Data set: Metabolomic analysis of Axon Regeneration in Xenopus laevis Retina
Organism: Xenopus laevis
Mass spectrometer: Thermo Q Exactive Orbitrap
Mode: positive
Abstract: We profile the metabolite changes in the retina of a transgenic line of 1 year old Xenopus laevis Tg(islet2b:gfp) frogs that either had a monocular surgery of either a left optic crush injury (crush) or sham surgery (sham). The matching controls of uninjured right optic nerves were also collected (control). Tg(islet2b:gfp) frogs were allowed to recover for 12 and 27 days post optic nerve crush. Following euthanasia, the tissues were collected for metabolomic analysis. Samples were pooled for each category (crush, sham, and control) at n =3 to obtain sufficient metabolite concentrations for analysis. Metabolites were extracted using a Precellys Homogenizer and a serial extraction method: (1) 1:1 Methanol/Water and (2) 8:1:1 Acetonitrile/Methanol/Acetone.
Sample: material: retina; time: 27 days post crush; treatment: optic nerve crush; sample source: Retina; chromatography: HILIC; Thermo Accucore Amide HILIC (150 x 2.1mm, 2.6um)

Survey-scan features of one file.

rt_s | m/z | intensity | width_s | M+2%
61 | 809.483 | 1.6e5 | 4 | -
61 | 452.394 | 1.6e5 | 4 | -
61 | 109.076 | 1.6e5 | 5 | -
61 | 649.449 | 1.6e5 | 4 | -
61 | 688.520 | 1.5e5 | 4 | -
61 | 496.420 | 1.5e5 | 4 | -
61 | 340.321 | 1.5e5 | 7 | -
61 | 422.384 | 1.5e5 | 7 | -
61 | 317.049 | 1.4e5 | 4 | -
61 | 501.303 | 1.4e5 | 8 | -
61 | 441.176 | 1.4e5 | 5 | -
65 | 104.106 | 9.7e5 | 5 | -
69 | 146.117 | 1.0e6 | 5 | -
69 | 263.088 | 1.0e6 | 5 | 3
69 | 111.092 | 9.6e5 | 5 | -
69 | 298.310 | 8.6e5 | 5 | -
69 | 353.145 | 8.3e5 | 5 | 4
69 | 132.102 | 6.5e5 | 5 | -
69 | 87.100 | 6.3e5 | 3 | -
69 | 398.241 | 5.2e5 | 3 | -
69 | 282.315 | 5.0e5 | 5 | -
69 | 97.076 | 4.5e5 | 4 | -
69 | 256.299 | 4.3e5 | 4 | -
69 | 277.113 | 4.0e5 | 5 | -
69 | 443.333 | 3.9e5 | 5 | -
69 | 487.359 | 3.9e5 | 5 | -
69 | 459.328 | 3.4e5 | 5 | -
69 | 479.358 | 3.4e5 | 4 | -
69 | 300.325 | 3.3e5 | 5 | -
69 | 421.316 | 3.1e5 | 5 | -
69 | 473.344 | 2.9e5 | 5 | -
69 | 429.318 | 2.8e5 | 5 | -
69 | 95.061 | 2.8e5 | 4 | -
69 | 167.154 | 2.8e5 | 5 | -
69 | 415.302 | 2.7e5 | 5 | -
69 | 531.386 | 2.7e5 | 5 | -
69 | 597.339 | 2.6e5 | 4 | -
69 | 106.046 | 2.4e5 | 4 | -
69 | 641.365 | 2.3e5 | 4 | 14
69 | 517.370 | 2.2e5 | 5 | -
69 | 371.091 | 2.2e5 | 4 | -
69 | 547.360 | 2.1e5 | 3 | -
69 | 553.313 | 2.1e5 | 4 | -
69 | 445.312 | 2.1e5 | 5 | -
69 | 503.333 | 2.1e5 | 3 | -
69 | 414.214 | 2.0e5 | 3 | -
69 | 591.386 | 1.9e5 | 3 | -
69 | 118.123 | 1.9e5 | 5 | -
69 | 685.391 | 1.9e5 | 4 | -
69 | 503.354 | 1.8e5 | 5 | -
69 | 399.307 | 1.8e5 | 5 | -
69 | 537.339 | 1.7e5 | 5 | -
69 | 401.286 | 1.7e5 | 5 | -
69 | 468.389 | 1.7e5 | 5 | -
69 | 203.175 | 1.7e5 | 4 | -
69 | 519.328 | 1.6e5 | 3 | -
69 | 85.077 | 1.6e5 | 4 | -
69 | 296.294 | 1.6e5 | 5 | -
69 | 100.112 | 1.6e5 | 5 | -
69 | 493.312 | 1.5e5 | 5 | -
69 | 103.095 | 1.5e5 | 4 | -
69 | 489.339 | 1.5e5 | 5 | -
69 | 620.435 | 1.5e5 | 5 | -
69 | 563.354 | 1.5e5 | 4 | -
69 | 371.276 | 1.5e5 | 4 | -
69 | 489.318 | 1.5e5 | 4 | -
69 | 324.150 | 1.5e5 | 4 | -
69 | 454.373 | 1.5e5 | 5 | -
69 | 575.412 | 1.5e5 | 5 | -
69 | 635.412 | 1.4e5 | 4 | -
69 | 581.365 | 1.4e5 | 5 | -
69 | 477.343 | 1.4e5 | 4 | -
69 | 410.347 | 1.4e5 | 5 | -
69 | 160.133 | 1.4e5 | 5 | -
69 | 219.095 | 1.3e5 | 5 | -
69 | 81.045 | 1.3e5 | 5 | -
69 | 409.183 | 1.3e5 | 4 | -
69 | 393.208 | 1.3e5 | 5 | -
69 | 533.344 | 1.3e5 | 4 | -
69 | 321.130 | 1.3e5 | 4 | -
69 | 385.292 | 1.3e5 | 5 | -
69 | 547.380 | 1.3e5 | 5 | -
69 | 268.211 | 1.3e5 | 5 | -
69 | 349.182 | 1.3e5 | 5 | -
70 | 279.093 | 1.0e6 | 4 | -
70 | 337.146 | 6.3e5 | 4 | 5
70 | 393.285 | 5.3e5 | 5 | -
70 | 483.164 | 5.1e5 | 4 | 5
70 | 144.982 | 4.4e5 | 4 | -
70 | 473.264 | 4.3e5 | 4 | -
70 | 527.310 | 4.1e5 | 4 | 7
70 | 453.166 | 4.0e5 | 4 | -
70 | 434.312 | 3.5e5 | 5 | -
70 | 432.237 | 3.1e5 | 4 | -
70 | 217.104 | 3.1e5 | 5 | -
70 | 460.268 | 3.0e5 | 4 | -
70 | 437.192 | 2.8e5 | 4 | -
70 | 488.357 | 2.6e5 | 5 | -
70 | 429.372 | 2.5e5 | 4 | -
70 | 342.101 | 2.4e5 | 4 | -
